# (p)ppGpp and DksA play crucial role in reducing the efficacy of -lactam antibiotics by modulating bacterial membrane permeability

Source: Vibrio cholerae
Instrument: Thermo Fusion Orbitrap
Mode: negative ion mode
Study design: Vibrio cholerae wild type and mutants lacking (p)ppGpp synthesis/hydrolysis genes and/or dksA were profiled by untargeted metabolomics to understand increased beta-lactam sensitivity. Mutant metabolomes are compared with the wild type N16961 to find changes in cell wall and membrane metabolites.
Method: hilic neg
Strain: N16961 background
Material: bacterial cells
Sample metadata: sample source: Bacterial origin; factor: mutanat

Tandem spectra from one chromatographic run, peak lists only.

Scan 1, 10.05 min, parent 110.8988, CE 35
66.034 | 888
67.008 | 858
75.967 | 846
82.067 | 1000

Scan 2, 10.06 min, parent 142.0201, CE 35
57.014 | 39
59.014 | 1000
60.017 | 209
63.030 | 43
125.067 | 41

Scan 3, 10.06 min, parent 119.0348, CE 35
59.014 | 1000

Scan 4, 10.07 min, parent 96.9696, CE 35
60.993 | 655
64.023 | 45
77.053 | 43
78.959 | 1000

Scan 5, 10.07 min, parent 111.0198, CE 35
60.886 | 259
94.059 | 270
105.066 | 260
111.019 | 1000

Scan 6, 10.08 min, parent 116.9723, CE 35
53.537 | 266
59.013 | 1000
62.588 | 319
67.260 | 290
67.539 | 295
70.352 | 306
76.876 | 391
80.807 | 290
82.304 | 260
104.653 | 277
109.483 | 277
111.997 | 365

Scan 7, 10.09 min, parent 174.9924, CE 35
59.013 | 1000
63.427 | 318
74.511 | 271
76.843 | 293
80.217 | 271
85.331 | 316
92.928 | 305
122.373 | 304

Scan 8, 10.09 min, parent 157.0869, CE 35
59.014 | 1000

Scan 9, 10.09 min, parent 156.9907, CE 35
59.014 | 1000

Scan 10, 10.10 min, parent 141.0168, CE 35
59.014 | 1000

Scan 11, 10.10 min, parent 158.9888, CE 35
59.014 | 1000
60.017 | 22
60.993 | 24
61.018 | 66

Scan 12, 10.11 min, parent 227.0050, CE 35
56.086 | 57
59.014 | 1000
166.983 | 306

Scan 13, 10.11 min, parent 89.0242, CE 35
58.189 | 1000
66.826 | 943
70.203 | 863
89.024 | 903

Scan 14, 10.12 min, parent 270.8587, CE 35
58.935 | 575
59.013 | 571
114.034 | 502
149.990 | 743
150.003 | 1000
150.009 | 839
198.165 | 573

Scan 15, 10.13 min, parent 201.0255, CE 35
59.014 | 1000
63.380 | 72
68.870 | 80
77.466 | 65
79.100 | 67
83.663 | 69
85.816 | 69
93.351 | 67
137.749 | 76
173.544 | 189

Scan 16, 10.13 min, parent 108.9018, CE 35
50.463 | 1000
50.851 | 937
59.821 | 970

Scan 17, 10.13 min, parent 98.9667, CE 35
53.032 | 184
58.907 | 184
59.013 | 672
60.993 | 1000
66.097 | 187
67.085 | 240

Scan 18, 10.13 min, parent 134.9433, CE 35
54.038 | 368
59.013 | 1000
84.894 | 350
130.040 | 373

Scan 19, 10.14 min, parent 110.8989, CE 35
68.013 | 923
72.907 | 863
81.961 | 925
83.110 | 1000

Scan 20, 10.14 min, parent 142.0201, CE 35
52.189 | 37
54.627 | 37
57.276 | 44
59.014 | 1000
60.017 | 167
60.182 | 35
80.766 | 37
82.374 | 38
108.234 | 34
109.584 | 40
125.633 | 35
134.286 | 37

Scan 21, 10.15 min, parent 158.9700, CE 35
59.014 | 1000
60.017 | 42
60.993 | 22
61.018 | 55

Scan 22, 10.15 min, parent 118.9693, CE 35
59.014 | 1000

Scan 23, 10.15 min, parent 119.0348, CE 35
59.014 | 1000

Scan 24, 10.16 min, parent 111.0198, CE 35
62.891 | 637
73.895 | 569
80.070 | 703
111.019 | 1000

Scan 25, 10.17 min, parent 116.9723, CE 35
59.013 | 1000
73.029 | 291
75.093 | 254
79.108 | 329
99.925 | 364

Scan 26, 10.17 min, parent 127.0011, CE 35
59.014 | 1000
63.799 | 106
69.538 | 97
82.857 | 97
84.706 | 99
90.995 | 96
94.824 | 96
109.940 | 117

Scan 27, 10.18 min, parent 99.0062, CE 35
59.013 | 872
60.993 | 1000
75.929 | 214
80.963 | 232

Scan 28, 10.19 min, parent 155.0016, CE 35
59.014 | 1000

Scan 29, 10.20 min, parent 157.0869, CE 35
59.014 | 1000

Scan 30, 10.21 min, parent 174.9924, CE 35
59.013 | 1000
60.964 | 223
84.984 | 245
144.027 | 246
149.987 | 378
150.005 | 259
150.012 | 306
164.170 | 235
164.909 | 230

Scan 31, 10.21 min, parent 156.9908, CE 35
59.014 | 1000

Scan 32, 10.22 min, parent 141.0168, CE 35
59.014 | 1000

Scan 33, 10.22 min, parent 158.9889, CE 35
59.014 | 1000
60.017 | 33
60.993 | 21
61.018 | 50

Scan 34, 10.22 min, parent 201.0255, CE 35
59.014 | 1000
70.902 | 81
99.964 | 70
110.053 | 75
197.952 | 87

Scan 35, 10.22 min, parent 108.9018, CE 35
51.410 | 751
52.257 | 798
58.197 | 869
58.489 | 833
64.335 | 822
66.287 | 1000
71.208 | 827
88.021 | 869
96.339 | 825

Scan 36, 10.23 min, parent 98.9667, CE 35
59.013 | 519
60.957 | 195
60.993 | 1000
88.886 | 183

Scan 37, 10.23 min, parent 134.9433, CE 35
59.013 | 1000
99.925 | 934

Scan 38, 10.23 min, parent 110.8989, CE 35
52.523 | 778
58.134 | 721
78.528 | 864
92.314 | 726
95.112 | 788
95.577 | 1000
96.470 | 859

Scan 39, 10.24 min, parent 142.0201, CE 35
59.014 | 1000
60.017 | 197
74.988 | 44
88.969 | 46
97.861 | 50

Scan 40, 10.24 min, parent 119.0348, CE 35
59.014 | 1000
